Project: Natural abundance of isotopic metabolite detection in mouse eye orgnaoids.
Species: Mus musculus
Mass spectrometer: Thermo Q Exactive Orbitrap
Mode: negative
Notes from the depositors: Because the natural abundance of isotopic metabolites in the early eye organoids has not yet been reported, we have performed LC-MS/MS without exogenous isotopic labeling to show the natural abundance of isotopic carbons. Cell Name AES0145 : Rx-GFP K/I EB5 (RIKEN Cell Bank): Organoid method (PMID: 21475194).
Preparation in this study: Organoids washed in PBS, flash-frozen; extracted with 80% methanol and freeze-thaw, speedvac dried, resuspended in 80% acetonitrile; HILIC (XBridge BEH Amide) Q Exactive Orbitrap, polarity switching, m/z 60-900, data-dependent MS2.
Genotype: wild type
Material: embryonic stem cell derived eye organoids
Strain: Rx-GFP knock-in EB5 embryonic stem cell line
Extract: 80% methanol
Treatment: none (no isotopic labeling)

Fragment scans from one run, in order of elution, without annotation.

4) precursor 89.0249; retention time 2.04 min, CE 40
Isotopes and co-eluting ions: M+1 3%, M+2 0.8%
89.0249=100
71.0139=3
87.0092=2
78.9260=1
61.9510=1

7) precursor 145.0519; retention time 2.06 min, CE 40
89.0249=100
61.9882=9

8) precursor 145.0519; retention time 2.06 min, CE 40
89.0249=100
61.9882=11

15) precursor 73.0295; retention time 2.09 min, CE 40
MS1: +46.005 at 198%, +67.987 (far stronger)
57.9932=100

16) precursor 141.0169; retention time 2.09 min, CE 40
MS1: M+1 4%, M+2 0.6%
59.0136=100

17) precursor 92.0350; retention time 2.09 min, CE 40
92.0351=100
61.0204=5
69.6270=4
81.6855=3
74.8901=3
60.4879=3

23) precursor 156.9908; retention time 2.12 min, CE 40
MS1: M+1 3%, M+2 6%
59.0136=100

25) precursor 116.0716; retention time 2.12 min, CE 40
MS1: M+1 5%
116.0716=100
74.0249=1
69.1620=1

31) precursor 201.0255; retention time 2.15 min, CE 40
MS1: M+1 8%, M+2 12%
59.0137=100
157.0359=10
89.0249=5
201.0255=4

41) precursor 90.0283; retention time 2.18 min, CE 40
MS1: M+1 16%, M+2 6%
90.0283=100
56.2762=2
79.6729=2
54.4503=1
50.5081=1

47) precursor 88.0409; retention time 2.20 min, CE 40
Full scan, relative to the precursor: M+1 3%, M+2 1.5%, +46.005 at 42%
88.0409=100
71.0139=1

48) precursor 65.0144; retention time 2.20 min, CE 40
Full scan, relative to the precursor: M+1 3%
65.0145=100
64.0066=4

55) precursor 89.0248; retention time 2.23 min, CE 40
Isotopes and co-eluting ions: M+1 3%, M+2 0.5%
89.0249=100
79.6649=3
79.5113=3
51.1056=3
59.7361=2
55.5111=2

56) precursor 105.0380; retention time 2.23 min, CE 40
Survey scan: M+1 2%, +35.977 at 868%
76.0397=100
61.0204=47
105.0383=44
58.0289=7

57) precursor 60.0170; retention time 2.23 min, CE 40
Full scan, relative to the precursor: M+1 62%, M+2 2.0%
60.0171=100

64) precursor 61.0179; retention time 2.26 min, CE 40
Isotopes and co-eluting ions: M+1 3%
61.0179=100
61.0205=15

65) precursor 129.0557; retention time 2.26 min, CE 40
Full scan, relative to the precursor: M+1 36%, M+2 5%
129.0563=100
98.0440=9
62.0668=9
111.0470=9
106.1262=9
55.0295=8
65.8896=7

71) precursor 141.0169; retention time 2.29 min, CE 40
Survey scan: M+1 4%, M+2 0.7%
59.0137=100

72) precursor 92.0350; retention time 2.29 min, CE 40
92.0351=100
88.5280=3
78.1327=2
83.5983=2
65.8212=2
54.9159=2

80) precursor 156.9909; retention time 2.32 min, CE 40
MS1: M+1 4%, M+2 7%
59.0137=100

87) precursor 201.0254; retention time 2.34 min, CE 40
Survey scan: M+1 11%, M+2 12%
59.0137=100
157.0358=11
201.0260=3

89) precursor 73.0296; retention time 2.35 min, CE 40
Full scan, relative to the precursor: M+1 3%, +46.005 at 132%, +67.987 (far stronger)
57.9934=100
58.0057=39
70.4862=15
53.3848=13

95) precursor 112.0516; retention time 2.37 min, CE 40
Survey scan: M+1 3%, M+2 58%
112.0516=100
68.0016=3

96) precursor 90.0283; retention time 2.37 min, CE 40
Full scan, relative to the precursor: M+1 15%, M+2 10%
90.0285=100
72.0175=2
83.9396=2
56.0207=2

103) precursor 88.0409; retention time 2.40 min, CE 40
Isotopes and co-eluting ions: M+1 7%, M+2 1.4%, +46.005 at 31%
88.0408=100
54.6431=2

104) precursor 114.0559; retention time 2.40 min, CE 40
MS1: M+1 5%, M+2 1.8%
114.0560=100
93.0356=1

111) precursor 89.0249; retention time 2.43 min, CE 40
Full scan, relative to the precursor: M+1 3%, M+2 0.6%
89.0249=100
71.8056=4
54.7879=3

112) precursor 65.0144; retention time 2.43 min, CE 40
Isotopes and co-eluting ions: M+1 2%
65.0144=100
64.0065=3

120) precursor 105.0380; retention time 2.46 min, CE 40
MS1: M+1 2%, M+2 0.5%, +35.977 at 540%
76.0397=100
61.0204=48
105.0383=41
58.0288=8

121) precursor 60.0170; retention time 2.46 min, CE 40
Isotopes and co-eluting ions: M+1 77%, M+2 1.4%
60.0171=100

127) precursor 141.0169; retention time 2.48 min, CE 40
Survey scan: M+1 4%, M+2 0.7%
59.0137=100

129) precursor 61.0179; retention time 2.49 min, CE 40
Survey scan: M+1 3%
61.0179=100
61.0205=17

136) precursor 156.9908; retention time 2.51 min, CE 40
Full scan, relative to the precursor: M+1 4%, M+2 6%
59.0137=100

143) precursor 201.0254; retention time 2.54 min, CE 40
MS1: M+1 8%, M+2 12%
59.0137=100
157.0358=11
201.0253=4

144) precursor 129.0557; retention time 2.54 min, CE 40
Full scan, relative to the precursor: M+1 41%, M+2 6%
129.0561=100
98.0444=11
84.8680=8
72.0292=8
85.0299=7

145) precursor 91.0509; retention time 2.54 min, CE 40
91.0511=100
73.9535=2
50.0033=1
84.9979=1
61.0206=1

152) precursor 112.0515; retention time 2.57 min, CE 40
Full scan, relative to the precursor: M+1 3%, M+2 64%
112.0516=100
68.0016=4

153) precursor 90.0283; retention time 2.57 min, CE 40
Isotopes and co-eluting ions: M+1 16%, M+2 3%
90.0283=100
72.0172=4
84.7702=2
67.5293=2
65.1274=2

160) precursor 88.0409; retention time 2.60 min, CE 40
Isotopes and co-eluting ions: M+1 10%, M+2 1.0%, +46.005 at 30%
88.0409=100
71.0141=2
81.9076=2
79.8731=1
59.9627=1

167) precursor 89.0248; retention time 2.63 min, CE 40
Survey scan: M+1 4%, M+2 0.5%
89.0249=100
83.0431=2
69.9423=2
56.0849=2
